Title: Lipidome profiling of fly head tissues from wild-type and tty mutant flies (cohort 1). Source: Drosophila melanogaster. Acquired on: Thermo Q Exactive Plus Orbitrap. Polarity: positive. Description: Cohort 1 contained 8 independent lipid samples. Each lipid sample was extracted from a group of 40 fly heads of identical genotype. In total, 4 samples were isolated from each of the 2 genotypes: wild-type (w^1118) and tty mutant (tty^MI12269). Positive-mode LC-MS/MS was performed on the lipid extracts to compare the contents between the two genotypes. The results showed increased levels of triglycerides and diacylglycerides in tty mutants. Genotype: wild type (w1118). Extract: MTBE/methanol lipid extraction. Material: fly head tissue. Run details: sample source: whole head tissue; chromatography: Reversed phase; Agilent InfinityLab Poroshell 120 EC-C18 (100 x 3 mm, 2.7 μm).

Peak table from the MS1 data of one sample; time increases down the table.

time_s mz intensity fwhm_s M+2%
526 670.327 1.6e5 12 -
526 371.212 9.0e4 12 -
527 356.279 1.6e5 14 -
527 341.154 1.3e5 16 -
527 361.184 5.8e4 42 -
527 354.337 5.7e4 13 -
528 498.282 1.4e5 15 -
528 317.247 6.6e4 17 -
528 356.352 6.4e4 18 -
529 372.347 3.3e5 12 -
529 322.243 9.3e4 16 -
529 671.330 6.3e4 12 -
529 361.365 5.3e4 13 -
530 412.342 1.2e5 15 -
530 356.247 2.2e5 13 -
530 394.329 1.0e5 12 -
530 418.295 6.1e4 18 -
530 307.227 5.2e4 5 -
531 321.240 4.5e5 16 -
531 516.306 3.2e5 12 -
531 467.277 2.3e5 13 -
531 360.362 2.0e5 13 -
531 449.266 6.2e4 11 -
531 708.456 5.2e4 11 -
531 485.287 3.6e5 12 -
531 507.269 8.7e4 13 -
531 337.214 6.8e4 14 -
531 340.285 5.8e4 15 -
531 518.347 5.1e4 16 -
532 339.289 2.0e5 25 -
532 312.253 5.4e5 14 -
532 317.208 8.6e4 12 -
532 664.430 7.5e4 12 -
532 396.403 7.4e4 11 -
532 590.426 6.1e4 14 -
532 584.473 6.0e4 11 -
533 599.319 3.7e5 17 7
533 424.363 2.6e5 13 12
533 620.404 1.1e5 12 -
533 546.400 7.5e4 15 -
533 468.280 5.8e4 11 -
533 688.520 5.0e4 8 -
534 395.400 2.7e5 13 -
534 320.316 2.0e5 13 -
534 358.241 1.8e5 17 -
534 303.289 1.4e5 14 -
534 576.378 1.3e5 12 -
534 621.301 1.3e5 15 -
535 678.254 5.0e5 12 -
535 581.309 4.0e5 15 -
535 405.228 7.8e4 11 -
535 532.351 2.8e5 12 -
535 496.421 1.6e5 12 -
535 370.331 1.5e5 15 -
535 540.447 8.7e4 12 -
535 903.547 6.0e4 9 -
535 699.184 5.1e4 12 -
536 493.281 7.6e4 12 -
536 490.233 6.5e4 10 -
536 410.348 5.3e4 9 -
536 444.299 3.6e5 14 -
536 496.241 1.6e5 13 -
536 383.246 1.1e5 14 -
536 329.211 1.1e5 12 -
537 364.342 2.2e5 14 -
537 683.210 1.8e5 13 -
537 400.273 1.7e5 14 -
537 644.494 6.2e4 20 -
537 488.325 4.3e5 14 -
537 525.302 2.5e5 17 -
537 582.312 1.3e5 14 -
537 347.316 9.2e4 14 -
537 405.239 6.8e4 10 -
538 408.368 1.4e5 13 -
538 449.254 9.9e4 12 -
538 448.291 1.5e5 12 -
538 380.337 1.1e5 15 -
539 490.337 4.4e5 11 4
539 504.353 3.0e5 12 -
539 329.159 2.9e5 12 -
539 425.214 2.2e5 11 -
539 363.196 7.6e4 17 -
539 684.213 6.9e4 12 -
539 350.290 6.5e4 23 -
539 482.324 3.7e5 11 -
539 502.373 8.5e4 14 -
540 546.280 1.2e5 16 -
540 385.178 6.3e4 19 -
540 676.463 5.7e4 17 -
540 346.331 2.0e5 17 -
540 366.321 9.5e4 12 -
540 406.308 9.2e4 23 -
540 434.267 7.0e4 12 -
540 471.236 5.9e4 15 -
541 476.322 6.5e4 12 -
542 493.292 1.4e5 13 -
542 595.318 7.5e4 19 -
542 422.324 6.2e4 10 -
543 313.159 7.6e4 13 -
543 313.154 6.6e4 14 -
544 337.274 2.8e5 19 -
544 511.303 2.6e5 12 -
544 458.347 7.2e4 15 -
544 396.347 6.2e4 15 -
544 533.285 5.7e4 11 -
545 314.190 1.9e5 12 -
546 332.201 4.5e5 11 -
546 338.277 6.7e4 15 -
546 440.277 3.3e5 12 -
546 331.284 7.7e4 18 -
546 353.266 6.9e4 11 -
546 632.437 6.3e4 13 -
547 337.156 3.8e5 11 -
547 309.203 3.7e5 13 -
547 653.300 1.1e5 11 -
548 543.325 1.8e5 11 -
548 322.295 1.7e5 15 -
548 345.227 5.9e4 11 -
548 323.219 5.1e5 17 -
548 301.216 1.4e5 13 -
548 333.204 1.2e5 11 -
548 360.232 1.1e5 12 -
548 441.281 8.2e4 12 -
548 346.295 6.7e4 16 -
549 318.264 1.2e5 17 -
549 353.130 8.9e4 12 -
549 310.207 6.4e4 11 -
549 522.346 2.6e5 13 -
549 311.294 2.1e5 14 -
549 332.279 1.6e5 15 -
549 305.268 1.3e5 16 -
549 670.327 1.1e5 14 -
549 588.410 7.6e4 16 -
549 374.326 6.6e4 15 -
550 323.255 1.0e5 36 -
550 314.269 6.8e4 12 -
550 327.159 5.1e4 17 -
551 328.321 5.9e4 17 -
551 319.190 5.6e4 12 -
552 311.219 1.4e5 23 -
552 347.220 1.1e5 12 -
552 480.157 8.0e4 10 -
552 513.419 6.0e4 16 -
552 325.158 2.0e5 12 -
552 470.246 7.9e4 14 -
552 414.321 6.4e4 15 -
552 406.274 5.9e4 12 -
553 334.295 1.6e5 13 -
553 508.340 1.4e5 12 -
553 522.257 2.9e5 18 -
553 369.125 2.5e5 12 -
553 463.131 1.1e5 13 -
553 448.340 7.0e4 13 -
554 346.216 4.2e5 12 -
554 516.249 1.9e5 11 -
554 310.238 1.1e5 15 -
554 648.423 6.4e4 18 -
554 576.261 5.3e4 13 -
554 312.362 3.1e5 12 -
554 456.230 8.7e4 12 -
554 460.282 8.6e4 13 -
554 506.288 7.6e4 10 -
554 509.343 5.2e4 9 -
555 306.264 4.4e5 13 -
555 368.316 1.6e5 14 -
555 977.561 1.1e5 9 19
555 376.342 6.6e4 15 -
556 955.578 2.7e5 9 17
556 383.198 1.3e5 12 -
556 822.493 8.0e4 10 -
556 362.212 6.6e4 12 -
556 658.510 5.8e4 12 -
556 621.274 5.8e4 11 -
556 468.390 2.2e5 18 -
556 621.333 1.6e5 19 -
556 358.368 1.4e5 13 -
556 414.358 1.2e5 23 -
557 511.450 2.5e5 12 -
557 330.300 1.0e5 33 -
557 433.216 8.0e4 11 -
557 544.384 6.6e4 16 -
557 497.434 1.5e5 13 -
558 350.305 6.9e4 20 -
558 525.466 1.4e5 13 -
558 339.250 8.3e4 23 -
558 444.368 7.0e4 16 -
559 424.363 2.2e5 19 -
559 614.484 9.8e4 13 -
559 844.474 9.3e4 11 -
559 574.454 5.7e4 12 -
559 402.321 5.6e4 12 -
559 506.254 5.1e4 12 -
559 397.201 1.0e5 11 -
559 338.232 6.6e4 11 -
559 606.376 5.4e4 19 -
560 466.293 3.8e5 12 -
560 312.183 8.8e4 23 -
560 340.248 7.0e4 14 -
560 495.287 6.1e4 12 48
560 425.367 5.5e4 16 -
